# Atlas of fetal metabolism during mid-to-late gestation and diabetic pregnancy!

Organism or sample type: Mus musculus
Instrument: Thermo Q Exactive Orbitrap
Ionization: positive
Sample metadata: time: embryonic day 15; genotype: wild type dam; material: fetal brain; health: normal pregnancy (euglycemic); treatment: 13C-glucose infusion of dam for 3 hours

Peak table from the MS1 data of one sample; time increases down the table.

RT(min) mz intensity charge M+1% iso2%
0.30 231.0502 3.8e3 - - -
0.41 254.1492 4.8e3 - - -
0.41 194.1286 3.9e3 - - -
0.47 194.1536 5.0e3 - - -
0.47 198.1486 3.9e3 - - -
0.58 104.0741 4.3e3 - - -
0.58 253.1467 4.2e3 - - -
0.64 212.0717 1.0e4 - - -
0.64 126.0525 5.0e3 - - -
0.64 240.1223 3.8e3 - - -
0.69 335.1567 6.9e3 - - -
0.69 339.6200 6.1e3 - - -
0.69 257.0616 5.9e3 - - -
0.69 162.1121 5.7e3 - - -
0.69 230.1171 4.8e3 - - -
0.69 113.0598 4.3e3 - - -
0.69 240.1354 4.1e3 - - -
0.69 205.1179 3.9e3 - - -
0.75 212.0145 4.4e4 - - -
0.75 212.1734 3.5e4 - - -
0.75 212.1361 1.7e4 - - -
0.75 268.1900 4.0e3 - - -
0.81 382.0393 5.0e3 - - -
0.87 104.0590 8.1e3 - - -
0.87 118.0724 5.6e3 - - -
0.87 262.1231 5.0e3 - - -
0.87 200.9676 4.8e3 - - -
0.93 212.0600 6.1e4 - - -
0.93 154.9899 9.2e3 - - -
0.93 215.1384 4.2e3 - - -
0.93 258.2057 3.9e3 - - -
0.93 179.1063 3.9e3 - - -
0.98 212.1167 1.2e4 - - -
0.98 239.1483 5.4e3 - - -
0.98 181.1219 4.4e3 - - -
0.98 147.1125 4.4e3 - - -
0.98 410.1822 4.3e3 - - -
0.98 148.0342 4.2e3 - - -
0.98 175.1074 3.8e3 - - -
0.98 143.0701 3.5e3 - - -
1.04 315.1574 1.0e5 1 14 4
1.04 118.1001 5.9e3 - - -
1.04 462.1448 4.9e3 - - -
1.04 327.0769 4.8e3 - - -
1.04 126.0525 4.8e3 - - -
1.04 139.0863 4.3e3 - - -
1.04 112.0507 3.9e3 - - -
1.09 104.0823 7.6e3 - - -
1.09 234.1710 4.7e3 - - -
1.09 190.1163 3.4e3 - - -
1.15 212.1302 5.0e4 - - -
1.15 243.1371 1.2e4 - - -
1.15 226.1220 3.6e3 - - -
1.21 274.1753 2.3e4 - - -
1.38 212.0118 5.6e4 - - -
1.42 876.5581 1.7e5 - - -
1.42 126.0792 1.3e5 - - -
1.47 87.3990 2.1e5 - - -
1.47 744.5535 2.0e5 - - -
1.47 441.7870 2.0e5 2 69 -
1.47 504.4438 2.0e5 - - -
1.47 90.0659 1.9e5 - - -
1.47 370.2766 1.8e5 - - -
1.47 536.1645 1.8e5 - - -
1.47 72.7028 1.6e5 - - -
1.47 89.7294 1.6e5 - - -
1.47 504.6145 1.5e5 - - -
1.47 89.3939 9.8e4 - - -
1.47 183.1364 9.6e4 - - -
1.52 351.2422 2.0e5 - - -
1.52 496.4196 2.0e5 - - -
1.52 81.6169 1.9e5 - - -
1.52 78.3910 1.9e5 - - -
1.52 818.6042 1.9e5 - - -
1.52 84.7315 1.8e5 - - -
1.52 576.4097 1.8e5 - - -
1.52 391.2833 1.7e5 - - -
1.52 740.5798 1.7e5 - - -
1.52 86.7273 1.7e5 - - -
1.52 89.9534 1.6e5 - - -
1.52 676.4903 1.6e5 - - -
1.52 228.1954 1.6e5 - - -
1.52 540.4456 1.5e5 - - -
1.52 614.4818 1.4e5 - - -
1.52 81.6180 1.3e5 - - -
1.52 732.7665 1.3e5 - - -
1.52 320.3153 1.2e5 - - -
1.52 700.4886 1.2e5 - - -
1.52 752.5558 1.2e5 - - -
1.52 87.1750 1.1e5 - - -
1.52 85.5071 1.1e5 - - -
1.52 742.5512 1.0e5 - - -
1.52 90.1773 9.7e4 - - -
1.57 424.3623 2.0e5 - - -
1.57 570.4564 2.0e5 - - -
1.57 280.3843 1.9e5 - - -
1.57 296.2941 1.6e5 - - -
1.57 716.5203 1.6e5 - - -
1.57 762.5034 1.6e5 - - -
1.57 306.2994 1.6e5 - - -
1.57 729.5885 1.5e5 - - -
1.57 78.6149 1.4e5 - - -
1.57 135.0802 1.3e5 - - -
1.57 380.3363 1.3e5 - - -
1.57 311.3049 1.2e5 - - -
1.57 87.5107 1.1e5 - - -
1.57 171.1011 8.4e4 - - -
1.61 589.5654 2.1e5 - - -
1.61 295.2736 2.0e5 - - -
1.61 140.8857 1.8e5 - - -
1.61 212.2004 1.6e5 - - -
1.61 725.5292 1.6e5 - - -
1.61 267.1218 1.5e5 - - -
1.61 732.0274 1.4e5 - - -
1.61 70.0651 1.3e5 - - -
1.61 564.6954 1.3e5 - - -
1.61 71.0851 1.3e5 - - -
1.61 348.3098 1.2e5 - - -
1.61 450.3782 1.1e5 - - -
1.67 270.2421 2.1e5 - - -
1.67 701.5584 1.8e5 - - -
1.67 316.2114 1.7e5 - - -
1.67 254.2475 1.6e5 - - -
1.67 507.4880 1.4e5 - - -
1.67 226.2161 1.4e5 - - -
1.67 332.2788 1.2e5 - - -
1.67 70.8198 9.9e4 - - -
1.67 172.1521 8.9e4 - - -
1.72 424.3413 2.1e5 - - -
1.72 208.1903 2.1e5 - - -
1.72 155.1063 2.0e5 - - -
1.72 438.2967 1.5e5 - - -
1.72 207.1587 1.5e5 - - -
1.72 401.1583 1.5e5 - - -
1.72 341.3154 1.3e5 - - -
1.77 302.2448 2.1e5 - - -
1.77 526.2918 2.0e5 - - -
1.77 236.1125 1.6e5 - - -
1.77 200.1642 1.4e5 - - -
1.77 196.1692 1.3e5 - - -
1.81 272.2578 2.0e5 - - -
1.81 244.1904 2.0e5 - - -
1.81 365.3002 1.8e5 - - -
1.81 480.3078 1.6e5 - - -
1.81 326.2318 1.6e5 - - -
1.81 290.2103 1.5e5 - - -
1.81 210.1485 1.4e5 - - -
1.81 766.5340 1.4e5 - - -
1.81 225.1481 1.4e5 - - -
1.81 266.2052 1.2e5 - - -
1.86 283.4061 2.0e5 - - -
1.86 207.1375 2.0e5 - - -
1.86 300.2892 1.9e5 - - -
1.86 244.2267 1.8e5 - - -
1.86 109.1013 1.7e5 - - -
1.86 370.2944 1.7e5 - - -
1.86 262.2005 1.7e5 - - -
1.86 183.1015 1.3e5 - - -
1.86 180.1015 9.9e4 - - -
1.91 292.2114 1.9e5 - - -
1.91 416.3360 1.5e5 - - -
1.91 193.1432 1.1e5 - - -
1.91 383.2168 8.7e4 - - -
1.91 314.1460 8.1e4 - - -
1.96 221.1694 1.6e5 - - -
1.96 198.1487 1.5e5 - - -
1.96 158.1173 1.4e5 - - -
1.96 117.0910 1.2e5 - - -
1.96 111.1169 1.1e5 - - -
1.96 328.3399 1.1e5 - - -
1.96 218.1382 1.1e5 - - -
1.96 231.1698 1.0e5 - - -
1.96 176.1277 9.2e4 - - -
1.96 125.0960 9.1e4 - - -
1.96 240.1418 7.5e4 - - -
2.00 121.1012 1.8e5 - - -
2.00 72.0441 1.4e5 - - -
2.00 233.1282 1.2e5 - - -
2.00 186.1121 1.2e5 - - -
2.00 228.1589 1.1e5 - - -
2.00 203.1386 8.0e4 - - -
2.06 192.1977 1.2e5 - - -
2.06 262.1918 1.1e5 - - -
2.06 137.0806 1.1e5 - - -
2.06 383.3257 1.1e5 - - -
2.06 381.2966 1.0e5 - - -
2.06 125.0709 9.9e4 - - -
2.06 172.0965 5.1e4 - - -
2.11 146.1173 1.7e5 - - -
2.11 194.1172 1.5e5 - - -
2.11 152.0470 1.2e5 - - -
2.11 212.1274 8.0e4 - - -
2.11 591.3625 7.7e4 - - -
2.11 257.1487 7.0e4 - - -
2.11 112.0871 5.6e4 - - -
2.11 171.1203 4.6e4 - - -
2.11 423.1818 4.4e4 - - -
2.11 377.3445 4.1e4 - - -
2.16 462.2967 9.7e4 - - -
2.16 130.0862 8.6e4 - - -
